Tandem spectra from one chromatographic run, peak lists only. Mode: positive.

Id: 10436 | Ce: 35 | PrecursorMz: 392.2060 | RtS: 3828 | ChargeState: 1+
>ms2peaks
{228.9945, 5}
{234.1592, 11}
{245.2924, 11}
{263.2065, 6}
{266.1826, 4}
{273.2539, 47}
{275.3072, 10}
{291.2281, 8}
{302.8339, 4}
{307.2626, 92}
{318.2302, 100}
{322.3449, 10}
{333.3584, 6}
{348.2925, 4}
{350.2483, 47}
{362.1423, 57}
{375.3134, 6}
{376.2627, 27}

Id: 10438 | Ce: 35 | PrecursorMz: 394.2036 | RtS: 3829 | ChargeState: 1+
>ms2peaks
{228.9683, 5}
{234.2968, 8}
{245.1927, 11}
{263.2547, 6}
{266.2177, 5}
{273.2705, 42}
{275.3366, 8}
{291.1804, 7}
{307.2059, 85}
{318.2595, 100}
{322.2829, 11}
{333.2981, 5}
{348.4070, 6}
{350.3420, 40}
{361.6791, 5}
{362.2896, 52}
{375.3133, 11}
{376.3219, 21}

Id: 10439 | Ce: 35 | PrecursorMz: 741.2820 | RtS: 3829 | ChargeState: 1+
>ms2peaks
{368.2692, 3}
{369.0184, 1}
{491.4536, 2}
{525.3735, 2}
{546.3896, 5}
{547.2842, 2}
{549.2568, 1}
{550.4865, 3}
{594.2997, 100}
{595.3030, 3}
{602.6374, 2}
{612.2524, 72}
{665.2405, 3}
{666.4310, 4}
{704.7282, 3}
{705.5974, 3}
{722.3148, 8}
{723.3413, 19}

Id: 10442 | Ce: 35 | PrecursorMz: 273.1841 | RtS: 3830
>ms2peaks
{116.9785, 10}
{124.9786, 100}
{129.0125, 10}
{139.0404, 9}
{143.0930, 7}
{151.0882, 6}
{157.0892, 6}
{185.0926, 6}
{189.0289, 17}
{203.1298, 16}
{213.2276, 7}
{217.2233, 12}
{219.1570, 6}
{237.2508, 8}
{241.2143, 11}
{245.2153, 8}
{255.1263, 50}
{256.1653, 6}

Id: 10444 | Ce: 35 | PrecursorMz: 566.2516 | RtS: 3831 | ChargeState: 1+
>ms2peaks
{162.0693, 1}
{179.0386, 3}
{259.1407, 2}
{271.1866, 1}
{273.1379, 2}
{274.1058, 4}
{275.1679, 2}
{291.1125, 2}
{308.0724, 1}
{334.1519, 3}
{401.3712, 5}
{404.2343, 3}
{419.2877, 100}
{437.3140, 18}
{473.4874, 2}
{491.3569, 9}
{547.6700, 3}
{548.3537, 18}

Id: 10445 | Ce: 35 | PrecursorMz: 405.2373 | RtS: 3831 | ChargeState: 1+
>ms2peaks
{130.0543, 8}
{150.0923, 3}
{159.0589, 13}
{184.1233, 3}
{195.0252, 26}
{196.0875, 72}
{197.1889, 4}
{213.1524, 38}
{239.1499, 19}
{258.2622, 8}
{261.2404, 3}
{276.2249, 29}
{294.2782, 20}
{342.4221, 3}
{359.2143, 6}
{370.3679, 9}
{387.2661, 100}
{388.3053, 24}

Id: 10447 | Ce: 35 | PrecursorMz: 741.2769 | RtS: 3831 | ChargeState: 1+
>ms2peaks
{364.3222, 2}
{368.3819, 2}
{378.1053, 1}
{491.3907, 2}
{546.3746, 3}
{550.3770, 5}
{594.2964, 100}
{595.2988, 4}
{611.3876, 8}
{612.3528, 66}
{659.2651, 1}
{665.3538, 4}
{666.3721, 4}
{705.3691, 3}
{717.5401, 1}
{722.3705, 10}
{723.4002, 23}
{725.9249, 1}

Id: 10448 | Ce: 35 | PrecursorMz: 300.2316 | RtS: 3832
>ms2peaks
{132.1177, 4}
{134.0849, 17}
{146.0346, 6}
{148.0804, 28}
{150.0035, 5}
{160.0792, 15}
{162.1199, 100}
{174.0943, 52}
{188.0660, 40}
{202.1845, 18}
{216.0339, 5}
{258.2102, 44}
{272.3098, 6}
{281.2244, 5}
{282.2535, 12}
{283.2754, 4}
{286.0352, 9}
{290.9487, 3}

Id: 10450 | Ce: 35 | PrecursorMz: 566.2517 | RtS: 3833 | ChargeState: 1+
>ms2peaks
{178.9952, 3}
{233.0268, 2}
{259.2516, 2}
{271.1657, 3}
{273.1506, 2}
{274.1524, 4}
{275.2973, 3}
{291.2319, 3}
{316.2616, 3}
{334.2194, 3}
{401.3165, 6}
{404.4043, 4}
{419.2661, 100}
{437.1586, 21}
{473.3305, 4}
{491.3028, 9}
{547.7470, 4}
{548.3727, 24}

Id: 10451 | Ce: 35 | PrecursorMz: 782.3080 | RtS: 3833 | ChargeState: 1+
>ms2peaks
{327.3201, 4}
{377.1849, 2}
{455.2803, 3}
{506.3005, 2}
{509.3633, 2}
{532.2565, 5}
{533.3657, 1}
{550.2943, 2}
{560.3040, 13}
{561.2571, 3}
{578.2955, 31}
{618.3751, 3}
{635.2860, 24}
{636.4508, 2}
{653.3062, 100}
{707.3599, 6}
{763.6093, 1}
{764.4175, 4}

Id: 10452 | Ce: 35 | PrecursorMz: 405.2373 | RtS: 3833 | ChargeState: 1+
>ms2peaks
{129.9535, 6}
{150.0740, 5}
{159.1177, 10}
{193.2149, 4}
{195.0842, 24}
{196.0598, 77}
{197.1466, 4}
{213.1549, 46}
{239.1690, 24}
{258.2288, 9}
{261.2820, 4}
{276.2579, 28}
{294.2736, 17}
{359.3663, 4}
{369.4115, 4}
{370.3018, 10}
{387.3018, 100}
{388.3577, 17}

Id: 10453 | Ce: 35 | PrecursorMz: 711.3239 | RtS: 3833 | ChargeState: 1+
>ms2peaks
{259.1838, 100}
{290.0131, 24}
{308.2192, 52}
{342.3535, 24}
{419.2922, 52}
{435.4092, 15}
{437.2617, 48}
{491.3772, 14}
{548.2442, 29}
{564.5419, 25}
{566.3307, 100}
{581.5892, 17}
{584.2343, 94}
{635.3521, 15}
{636.4350, 14}
{665.3811, 22}
{692.4355, 18}
{693.4506, 64}

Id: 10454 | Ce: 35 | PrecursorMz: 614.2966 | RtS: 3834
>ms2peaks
{424.4064, 6}
{435.3236, 7}
{442.2496, 14}
{449.2891, 5}
{467.3622, 48}
{485.4073, 21}
{539.2929, 19}
{559.0988, 8}
{563.3860, 8}
{564.3699, 23}
{576.9562, 14}
{581.0978, 9}
{582.2258, 31}
{583.1570, 9}
{593.8047, 7}
{595.3006, 29}
{596.3911, 100}
{597.5432, 8}

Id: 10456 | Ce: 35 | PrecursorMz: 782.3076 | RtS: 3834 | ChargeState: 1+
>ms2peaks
{327.2239, 5}
{377.3646, 2}
{431.1057, 2}
{455.4436, 2}
{509.2536, 3}
{532.3436, 5}
{533.2908, 2}
{550.3447, 5}
{560.3159, 14}
{561.1873, 2}
{578.2222, 28}
{618.3464, 3}
{635.3857, 32}
{653.3155, 100}
{689.3459, 2}
{707.2942, 8}
{763.7357, 2}
{764.4327, 5}

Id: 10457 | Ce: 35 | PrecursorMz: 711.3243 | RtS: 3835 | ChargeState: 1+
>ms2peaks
{259.2220, 69}
{308.0947, 52}
{342.3909, 23}
{386.3406, 23}
{388.2628, 21}
{417.4465, 16}
{419.3537, 41}
{420.2558, 12}
{437.3769, 44}
{455.4295, 11}
{491.2994, 18}
{548.3766, 20}
{564.4318, 18}
{566.4561, 100}
{584.3828, 78}
{649.5034, 10}
{692.4383, 15}
{693.4285, 62}

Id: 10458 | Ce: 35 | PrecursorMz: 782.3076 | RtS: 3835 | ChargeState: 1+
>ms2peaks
{327.2962, 9}
{431.1234, 4}
{455.3127, 5}
{532.3259, 8}
{533.3333, 5}
{550.4184, 4}
{560.3077, 22}
{561.2690, 15}
{578.2551, 31}
{579.2977, 18}
{635.3670, 39}
{636.3619, 31}
{653.3168, 100}
{654.4158, 73}
{707.3024, 6}
{708.1736, 6}
{764.1994, 4}
{765.3694, 14}

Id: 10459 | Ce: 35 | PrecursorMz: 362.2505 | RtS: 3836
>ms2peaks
{115.0295, 2}
{258.1008, 2}
{277.9670, 2}
{287.1770, 3}
{300.3012, 100}
{302.2085, 2}
{305.1743, 1}
{313.3621, 1}
{316.2411, 17}
{317.1881, 1}
{318.1300, 3}
{320.7639, 2}
{334.2527, 4}
{344.2968, 14}
{345.2950, 5}
{346.3230, 1}
{347.3356, 1}
{353.1630, 1}

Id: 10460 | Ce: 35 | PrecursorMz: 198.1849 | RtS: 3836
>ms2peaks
{66.9887, 21}
{68.9895, 49}
{72.0269, 20}
{78.9187, 20}
{81.0740, 43}
{82.9298, 100}
{86.0416, 22}
{92.9920, 41}
{94.9921, 43}
{97.0553, 91}
{100.0220, 30}
{107.0109, 55}
{111.0491, 42}
{114.0234, 27}
{121.0511, 52}
{128.1496, 27}
{156.9767, 21}
{180.1372, 48}

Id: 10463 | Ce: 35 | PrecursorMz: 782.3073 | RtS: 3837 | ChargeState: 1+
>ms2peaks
{327.1674, 8}
{455.4239, 4}
{509.2827, 6}
{532.3389, 9}
{533.4271, 11}
{550.2268, 5}
{560.3425, 18}
{561.3098, 20}
{578.2670, 27}
{579.2099, 24}
{635.3448, 46}
{636.4308, 45}
{653.3239, 100}
{654.3682, 74}
{707.4134, 9}
{708.3713, 8}
{764.4257, 7}
{765.5204, 7}

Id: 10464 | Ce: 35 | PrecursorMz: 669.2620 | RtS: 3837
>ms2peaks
{233.1144, 7}
{308.2083, 100}
{316.3094, 5}
{362.2171, 40}
{525.2729, 3}
{539.5513, 5}
{540.2701, 7}
{557.8997, 2}
{594.3703, 6}
{603.1566, 2}
{608.4209, 3}
{619.8381, 2}
{623.7243, 3}
{633.4009, 3}
{644.7603, 3}
{646.7779, 3}
{650.6979, 13}
{651.4448, 10}

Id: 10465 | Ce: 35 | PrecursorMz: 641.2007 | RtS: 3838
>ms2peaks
{254.2061, 8}
{299.2423, 5}
{323.2431, 5}
{351.2774, 31}
{363.3000, 9}
{441.3465, 5}
{459.4413, 9}
{469.2832, 10}
{473.4485, 6}
{487.1125, 46}
{493.3203, 4}
{499.1723, 5}
{575.5106, 4}
{577.5129, 6}
{587.4018, 9}
{605.3284, 26}
{622.3929, 19}
{623.2770, 100}

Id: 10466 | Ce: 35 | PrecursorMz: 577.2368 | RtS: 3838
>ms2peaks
{329.3654, 4}
{389.2812, 2}
{401.3022, 23}
{402.2933, 7}
{403.4083, 4}
{407.1515, 2}
{431.3641, 2}
{447.7404, 3}
{448.3751, 4}
{464.8406, 2}
{512.6519, 3}
{523.2924, 2}
{531.3942, 3}
{541.3343, 10}
{542.3730, 5}
{559.2287, 100}
{560.3734, 5}
{567.6227, 3}

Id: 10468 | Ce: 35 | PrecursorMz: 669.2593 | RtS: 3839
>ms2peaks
{308.0811, 100}
{316.1752, 7}
{334.3540, 3}
{362.2297, 54}
{437.2632, 3}
{539.6882, 8}
{540.4941, 3}
{595.7645, 3}
{603.6817, 3}
{607.4544, 3}
{609.6406, 4}
{625.4525, 3}
{633.1099, 3}
{641.4292, 6}
{650.5394, 9}
{651.4635, 9}
{653.0858, 3}
{656.6664, 3}

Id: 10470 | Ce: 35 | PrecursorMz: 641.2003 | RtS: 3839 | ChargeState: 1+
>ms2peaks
{299.0939, 4}
{313.1336, 4}
{351.2665, 31}
{363.1897, 14}
{381.2977, 6}
{441.2288, 7}
{443.3753, 5}
{459.3616, 14}
{469.2637, 10}
{471.2524, 4}
{487.0916, 57}
{493.2164, 7}
{499.0118, 5}
{577.4656, 10}
{597.1098, 5}
{605.3245, 16}
{622.3996, 30}
{623.2286, 100}

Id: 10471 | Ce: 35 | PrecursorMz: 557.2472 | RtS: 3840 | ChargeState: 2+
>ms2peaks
{382.1934, 2}
{419.7776, 3}
{427.0667, 2}
{441.4790, 12}
{483.8384, 3}
{492.9575, 100}
{519.9769, 35}
{525.6562, 2}
{538.4226, 3}
{539.3415, 3}
{548.0903, 2}
{548.9078, 9}
{763.4734, 3}
{806.4973, 2}
{838.5004, 8}
{839.5762, 2}
{984.7114, 2}
{985.5164, 3}

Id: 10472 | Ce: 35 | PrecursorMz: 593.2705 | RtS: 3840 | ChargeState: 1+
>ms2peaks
{199.0944, 11}
{295.3187, 14}
{417.2339, 100}
{418.3456, 29}
{419.3417, 50}
{421.1900, 27}
{445.3561, 9}
{447.3869, 8}
{463.4500, 21}
{464.4164, 13}
{533.2331, 14}
{560.4792, 8}
{561.4025, 27}
{565.3791, 18}
{574.6873, 32}
{575.4777, 39}
{576.4894, 23}
{584.0734, 8}

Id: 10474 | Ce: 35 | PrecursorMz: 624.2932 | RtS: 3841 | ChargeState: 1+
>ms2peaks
{188.1233, 15}
{254.1730, 10}
{273.2109, 11}
{275.1078, 19}
{332.2070, 11}
{401.3741, 40}
{419.4036, 62}
{435.3380, 9}
{485.1336, 12}
{486.4216, 8}
{487.3339, 11}
{488.2690, 15}
{495.0302, 9}
{531.3126, 12}
{588.3827, 10}
{605.7180, 29}
{606.3622, 100}
{607.8369, 10}

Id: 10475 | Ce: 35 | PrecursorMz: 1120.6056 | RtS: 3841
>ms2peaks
{441.1151, 14}
{447.2711, 27}
{557.4288, 69}
{745.8004, 82}
{795.9706, 22}
{813.9921, 19}
{870.6218, 25}
{878.7358, 18}
{882.4442, 31}
{889.9636, 70}
{926.1805, 23}
{990.4026, 39}
{999.8738, 95}
{1050.8116, 18}
{1070.1772, 100}
{1084.8199, 21}
{1097.2695, 89}
{1102.1902, 47}

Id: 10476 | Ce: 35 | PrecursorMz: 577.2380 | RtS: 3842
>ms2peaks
{401.2109, 18}
{402.2546, 10}
{403.4059, 4}
{407.2780, 3}
{413.0472, 3}
{430.1523, 2}
{431.2380, 2}
{448.4193, 5}
{481.3327, 2}
{512.7774, 2}
{514.4147, 2}
{531.3038, 3}
{541.2864, 6}
{542.2477, 6}
{547.1705, 3}
{559.2482, 100}
{560.1205, 7}
{567.6357, 3}

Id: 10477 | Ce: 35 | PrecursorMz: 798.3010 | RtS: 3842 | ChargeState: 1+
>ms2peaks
{377.2502, 3}
{547.5033, 3}
{576.2930, 15}
{577.3885, 4}
{594.0961, 13}
{594.7391, 3}
{607.3620, 3}
{632.7881, 3}
{633.5872, 3}
{651.3874, 100}
{668.3253, 6}
{669.4333, 67}
{705.2856, 5}
{723.3882, 24}
{737.4188, 3}
{762.2034, 4}
{766.5577, 3}
{780.3969, 40}

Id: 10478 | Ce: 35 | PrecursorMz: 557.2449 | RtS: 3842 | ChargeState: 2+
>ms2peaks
{419.8411, 4}
{441.3107, 9}
{441.9550, 4}
{469.8609, 2}
{483.7438, 4}
{484.3939, 4}
{492.8784, 100}
{496.3448, 2}
{519.9506, 32}
{520.6167, 5}
{539.3710, 3}
{548.7206, 9}
{549.3613, 2}
{763.5204, 5}
{808.5947, 2}
{838.5745, 10}
{839.5756, 3}
{984.5783, 4}

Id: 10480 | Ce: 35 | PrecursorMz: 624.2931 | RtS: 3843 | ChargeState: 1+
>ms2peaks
{179.1077, 7}
{188.0613, 16}
{241.2055, 7}
{273.2307, 26}
{275.2526, 27}
{298.2605, 7}
{316.3393, 15}
{332.2486, 12}
{373.3336, 10}
{401.2943, 45}
{419.2870, 56}
{462.4637, 8}
{485.2651, 7}
{487.1959, 13}
{488.2062, 7}
{588.4706, 8}
{605.4164, 10}
{606.3646, 100}

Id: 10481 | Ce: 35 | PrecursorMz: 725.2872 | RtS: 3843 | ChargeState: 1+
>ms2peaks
{217.1659, 3}
{277.2478, 2}
{320.2291, 4}
{372.3764, 2}
{398.0270, 3}
{468.3870, 24}
{475.3076, 2}
{491.2521, 2}
{509.3229, 9}
{527.2759, 2}
{534.5371, 3}
{535.3195, 2}
{544.3412, 2}
{578.3079, 16}
{579.3140, 4}
{596.3610, 100}
{706.5517, 5}
{707.4090, 19}

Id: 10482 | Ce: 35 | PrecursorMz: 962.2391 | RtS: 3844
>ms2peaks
{479.3255, 35}
{627.3656, 41}
{669.5201, 49}
{689.2746, 34}
{703.6448, 59}
{779.3642, 39}
{781.7430, 66}
{793.2734, 43}
{803.7015, 38}
{804.6030, 56}
{809.5219, 47}
{904.6190, 32}
{917.8079, 43}
{918.8848, 38}
{925.6772, 31}
{943.7335, 45}
{944.9645, 100}
{947.7473, 68}

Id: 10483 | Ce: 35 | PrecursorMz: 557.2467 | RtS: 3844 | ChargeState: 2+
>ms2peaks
{368.6249, 2}
{419.9947, 4}
{441.5446, 10}
{483.7740, 2}
{484.5239, 4}
{492.9732, 100}
{493.8986, 8}
{520.0673, 27}
{520.9630, 3}
{539.2638, 3}
{548.7114, 8}
{549.6151, 2}
{763.5406, 3}
{808.5648, 2}
{838.4836, 7}
{839.5222, 4}
{984.6274, 3}
{985.6949, 2}

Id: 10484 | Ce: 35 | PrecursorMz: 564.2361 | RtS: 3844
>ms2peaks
{234.1767, 12}
{257.1942, 33}
{288.1927, 3}
{289.1205, 11}
{332.1988, 3}
{386.2162, 11}
{396.2549, 3}
{417.2883, 45}
{435.2193, 100}
{442.9698, 4}
{488.6686, 4}
{489.3146, 35}
{499.8637, 8}
{526.9924, 4}
{545.5217, 24}
{546.3660, 46}
{547.3920, 7}
{554.3687, 4}

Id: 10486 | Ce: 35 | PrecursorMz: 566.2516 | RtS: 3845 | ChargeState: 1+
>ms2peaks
{179.0889, 9}
{233.0868, 7}
{259.2431, 6}
{273.1938, 11}
{274.1629, 10}
{275.2599, 10}
{316.1986, 8}
{401.2721, 25}
{402.3461, 6}
{404.2000, 16}
{419.2614, 87}
{420.3063, 25}
{437.2463, 31}
{438.1787, 7}
{473.2714, 13}
{491.3168, 11}
{548.3417, 100}
{549.3541, 33}

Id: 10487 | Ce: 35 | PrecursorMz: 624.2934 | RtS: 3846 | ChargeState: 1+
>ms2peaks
{179.0309, 6}
{188.0926, 20}
{215.0631, 8}
{241.2390, 8}
{273.1035, 28}
{275.2435, 18}
{286.2369, 8}
{298.3093, 6}
{316.2473, 11}
{332.2794, 17}
{401.2332, 46}
{402.2748, 12}
{419.2958, 55}
{420.3320, 11}
{444.3777, 6}
{588.4176, 6}
{606.3043, 100}
{607.3485, 31}

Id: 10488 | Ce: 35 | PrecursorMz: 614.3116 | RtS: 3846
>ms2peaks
{297.0867, 12}
{307.1656, 34}
{308.1480, 24}
{317.0582, 9}
{347.8887, 9}
{382.2407, 8}
{449.3419, 42}
{466.5303, 15}
{467.2633, 100}
{484.7224, 17}
{485.3915, 82}
{539.2746, 28}
{563.6378, 9}
{564.3938, 35}
{581.3524, 17}
{582.3303, 17}
{595.4240, 35}
{596.4752, 63}

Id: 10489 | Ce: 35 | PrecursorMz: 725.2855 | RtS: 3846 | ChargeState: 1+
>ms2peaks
{217.1406, 5}
{270.2574, 2}
{277.2482, 2}
{320.2500, 2}
{398.3035, 3}
{449.1924, 2}
{450.0888, 2}
{468.3271, 24}
{491.4960, 3}
{509.4830, 10}
{533.5939, 3}
{578.4199, 16}
{579.3726, 2}
{596.4371, 100}
{650.3958, 2}
{662.8627, 2}
{706.4310, 4}
{707.4431, 26}

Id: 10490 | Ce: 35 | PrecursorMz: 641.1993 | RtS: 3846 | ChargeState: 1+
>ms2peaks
{254.1541, 13}
{299.2168, 18}
{351.1378, 30}
{352.2379, 11}
{363.1027, 13}
{459.2658, 15}
{460.3134, 7}
{469.2975, 12}
{470.3705, 8}
{487.1506, 75}
{488.2410, 22}
{495.4404, 9}
{498.9508, 9}
{513.3943, 10}
{577.2516, 13}
{605.3833, 10}
{623.1603, 100}
{624.2568, 47}

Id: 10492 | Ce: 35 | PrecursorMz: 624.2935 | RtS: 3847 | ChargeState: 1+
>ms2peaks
{179.0873, 8}
{188.0049, 19}
{214.9806, 7}
{241.1828, 6}
{273.2351, 19}
{275.2158, 24}
{286.2506, 5}
{298.3096, 5}
{316.2757, 9}
{332.2036, 16}
{373.2264, 6}
{401.2425, 44}
{402.2805, 12}
{419.2437, 57}
{420.3167, 12}
{549.1601, 4}
{606.3264, 100}
{607.2871, 30}

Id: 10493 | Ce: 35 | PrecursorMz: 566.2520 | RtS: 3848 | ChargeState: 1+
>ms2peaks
{179.1486, 8}
{259.1779, 6}
{273.1350, 11}
{274.0901, 8}
{275.1322, 12}
{316.2223, 9}
{401.3138, 20}
{402.3127, 8}
{404.3285, 16}
{419.2471, 73}
{420.3323, 25}
{437.1968, 31}
{438.3674, 8}
{473.3024, 15}
{474.4014, 5}
{491.2486, 9}
{548.2815, 100}
{549.3074, 44}

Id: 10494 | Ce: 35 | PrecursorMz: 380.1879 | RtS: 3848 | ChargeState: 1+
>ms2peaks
{121.9906, 10}
{129.0631, 3}
{241.2900, 3}
{275.1192, 5}
{278.2879, 2}
{290.3417, 4}
{291.3088, 3}
{293.1715, 15}
{305.3198, 6}
{316.2547, 11}
{317.2247, 2}
{319.3543, 2}
{320.1801, 4}
{334.2474, 9}
{344.2365, 4}
{352.2545, 2}
{362.1587, 100}
{363.3042, 2}

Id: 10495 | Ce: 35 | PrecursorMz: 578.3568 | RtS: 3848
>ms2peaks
{176.9984, 10}
{234.2058, 100}
{248.1543, 15}
{303.2421, 62}
{305.3025, 39}
{328.3402, 82}
{385.3588, 45}
{402.2963, 31}
{403.4086, 11}
{404.3539, 7}
{431.2505, 8}
{534.3384, 11}
{541.2260, 8}
{542.2984, 12}
{543.3116, 8}
{559.5455, 21}
{560.3754, 94}
{561.4005, 19}

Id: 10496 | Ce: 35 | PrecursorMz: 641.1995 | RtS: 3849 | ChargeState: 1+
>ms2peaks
{254.0451, 7}
{299.1933, 12}
{351.2041, 35}
{352.1700, 6}
{363.1606, 13}
{364.3473, 7}
{380.9846, 6}
{441.1876, 6}
{459.2288, 18}
{469.2786, 16}
{487.1179, 72}
{488.2674, 20}
{495.3280, 6}
{513.2601, 12}
{577.3435, 15}
{605.2905, 16}
{623.1636, 100}
{624.1929, 39}

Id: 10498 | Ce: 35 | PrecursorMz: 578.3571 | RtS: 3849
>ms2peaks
{177.0388, 17}
{234.1606, 100}
{248.1434, 16}
{303.1937, 52}
{305.2498, 26}
{328.2866, 78}
{384.7919, 6}
{385.4068, 36}
{401.3185, 8}
{402.3752, 30}
{403.2831, 8}
{404.3802, 10}
{449.2851, 6}
{514.3259, 6}
{542.4639, 7}
{559.4117, 13}
{560.3492, 62}
{561.4623, 17}

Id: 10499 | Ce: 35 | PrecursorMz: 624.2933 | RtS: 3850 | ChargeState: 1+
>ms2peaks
{188.0468, 20}
{273.1461, 16}
{274.1473, 15}
{275.1448, 13}
{276.3087, 13}
{316.2548, 8}
{317.2511, 8}
{332.1388, 9}
{374.3293, 7}
{401.2089, 14}
{402.3226, 32}
{403.2886, 9}
{419.2551, 24}
{420.3018, 51}
{421.2778, 13}
{589.3796, 7}
{607.3282, 100}
{608.2606, 31}

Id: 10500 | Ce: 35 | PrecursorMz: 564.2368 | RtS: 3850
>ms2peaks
{176.9577, 3}
{234.1680, 6}
{257.1992, 47}
{267.0840, 4}
{288.2197, 4}
{289.1510, 7}
{291.2428, 4}
{386.2115, 6}
{417.3057, 32}
{435.2678, 100}
{443.1392, 3}
{461.1458, 3}
{471.2286, 4}
{489.2767, 36}
{518.5392, 4}
{545.6254, 16}
{546.3092, 32}
{547.4578, 6}

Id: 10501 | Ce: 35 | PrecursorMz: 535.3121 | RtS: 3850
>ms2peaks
{288.3228, 31}
{298.0491, 6}
{320.2397, 100}
{361.1876, 3}
{389.2944, 35}
{391.4504, 4}
{392.3104, 5}
{405.4896, 4}
{434.3675, 6}
{436.8940, 3}
{452.2859, 4}
{461.4535, 4}
{484.3364, 3}
{499.4377, 7}
{503.5195, 7}
{517.3181, 34}
{518.4266, 7}
{526.2939, 5}

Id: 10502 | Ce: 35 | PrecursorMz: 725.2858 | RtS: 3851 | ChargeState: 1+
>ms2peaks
{217.1433, 4}
{320.2168, 2}
{398.3276, 2}
{449.2737, 2}
{450.2980, 2}
{468.2978, 35}
{469.2932, 11}
{491.2905, 4}
{509.4382, 9}
{510.4117, 5}
{578.4001, 18}
{579.4056, 7}
{580.3372, 2}
{596.3712, 100}
{597.4071, 35}
{650.4735, 1}
{707.3430, 17}
{708.4725, 11}

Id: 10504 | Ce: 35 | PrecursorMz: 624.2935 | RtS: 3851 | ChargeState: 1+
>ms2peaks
{188.1045, 15}
{241.2376, 7}
{273.1154, 15}
{274.2506, 17}
{275.2272, 11}
{317.2618, 15}
{332.1289, 7}
{333.2599, 6}
{401.2350, 16}
{402.2627, 34}
{403.3188, 8}
{419.3613, 19}
{420.2966, 42}
{421.3003, 14}
{550.4169, 7}
{589.3655, 8}
{607.3109, 100}
{608.3143, 25}

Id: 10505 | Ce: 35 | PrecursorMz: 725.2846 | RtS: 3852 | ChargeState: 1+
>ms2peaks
{217.1075, 5}
{319.9399, 3}
{372.2927, 2}
{381.2453, 2}
{398.2690, 3}
{468.3050, 38}
{469.2753, 7}
{491.0729, 2}
{509.3484, 10}
{510.2829, 5}
{527.2536, 2}
{534.4326, 3}
{578.3146, 18}
{579.4409, 11}
{596.3283, 100}
{597.4006, 46}
{707.3851, 19}
{708.4233, 12}

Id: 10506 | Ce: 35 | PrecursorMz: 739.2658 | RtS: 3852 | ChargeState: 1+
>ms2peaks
{291.1686, 5}
{378.2518, 2}
{410.3259, 2}
{412.4185, 3}
{447.2079, 3}
{488.3897, 2}
{523.2148, 4}
{539.4124, 1}
{541.3962, 2}
{574.2285, 2}
{575.3061, 2}
{592.3409, 58}
{593.3318, 7}
{610.2978, 100}
{695.2257, 2}
{703.5666, 2}
{720.4772, 4}
{721.4197, 8}

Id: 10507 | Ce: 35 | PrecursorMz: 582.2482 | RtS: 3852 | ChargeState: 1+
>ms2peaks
{234.2118, 6}
{241.1491, 4}
{257.1589, 11}
{274.1671, 4}
{277.3006, 10}
{305.2225, 4}
{309.3162, 13}
{433.4385, 12}
{434.4507, 44}
{435.3846, 34}
{452.2852, 4}
{453.4172, 32}
{506.4460, 4}
{507.2676, 11}
{550.3528, 100}
{563.5670, 29}
{564.3361, 44}
{565.3260, 5}

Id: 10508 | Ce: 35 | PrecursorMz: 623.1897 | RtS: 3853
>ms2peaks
{253.2280, 13}
{254.0801, 19}
{351.2059, 29}
{363.4177, 11}
{435.3036, 13}
{441.1777, 17}
{443.3089, 9}
{459.2997, 19}
{469.3361, 22}
{483.1392, 10}
{487.2240, 100}
{494.4304, 10}
{517.3271, 14}
{557.8726, 14}
{577.2355, 10}
{590.5083, 9}
{604.3093, 28}
{605.3011, 32}

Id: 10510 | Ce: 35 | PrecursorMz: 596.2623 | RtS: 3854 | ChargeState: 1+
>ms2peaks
{435.2672, 9}
{448.3809, 1}
{466.4028, 4}
{467.3258, 5}
{477.3556, 1}
{489.2610, 3}
{503.2421, 4}
{520.3328, 8}
{521.4171, 8}
{546.3469, 2}
{552.3474, 35}
{560.5275, 1}
{564.2557, 100}
{577.3046, 2}
{578.3221, 7}

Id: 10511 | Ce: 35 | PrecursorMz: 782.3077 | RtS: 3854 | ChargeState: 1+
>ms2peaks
{277.1841, 10}
{302.0663, 16}
{359.1912, 10}
{360.2438, 10}
{377.1472, 28}
{378.1896, 15}
{379.1166, 9}
{506.3161, 26}
{507.2718, 17}
{508.3569, 10}
{579.2646, 9}
{637.4881, 13}
{653.7007, 26}
{654.5258, 100}
{655.4363, 75}
{709.4318, 9}
{765.2629, 11}
{766.4354, 11}

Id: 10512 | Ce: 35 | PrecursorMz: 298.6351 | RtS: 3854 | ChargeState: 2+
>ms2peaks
{130.0252, 2}
{153.0547, 25}
{233.5750, 16}
{239.4081, 2}
{240.4204, 4}
{256.2247, 2}
{257.1501, 2}
{267.0966, 6}
{268.6894, 8}
{270.1381, 2}
{273.6480, 2}
{280.1317, 8}
{281.2291, 9}
{282.6351, 100}
{283.2909, 8}
{290.0439, 11}
{412.1647, 26}
{444.1538, 46}

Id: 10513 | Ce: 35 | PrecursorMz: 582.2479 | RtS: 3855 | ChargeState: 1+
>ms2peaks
{234.1503, 5}
{257.2112, 11}
{274.0440, 5}
{277.2556, 6}
{309.3333, 16}
{404.4073, 7}
{421.4206, 5}
{433.3025, 7}
{434.3105, 25}
{435.3024, 28}
{453.3495, 32}
{506.4614, 5}
{507.3184, 15}
{508.5654, 3}
{550.3588, 100}
{563.5302, 16}
{564.3602, 44}
{565.4780, 5}

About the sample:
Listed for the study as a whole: Petroselinum crispum, blank sample
Acquired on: LTQ-FT (Thermo Fisher Scientific)
Run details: organism: Petroselinum crispum; cultivar: Paramount; tissue: root
Project: LC-MS analysis of parsley
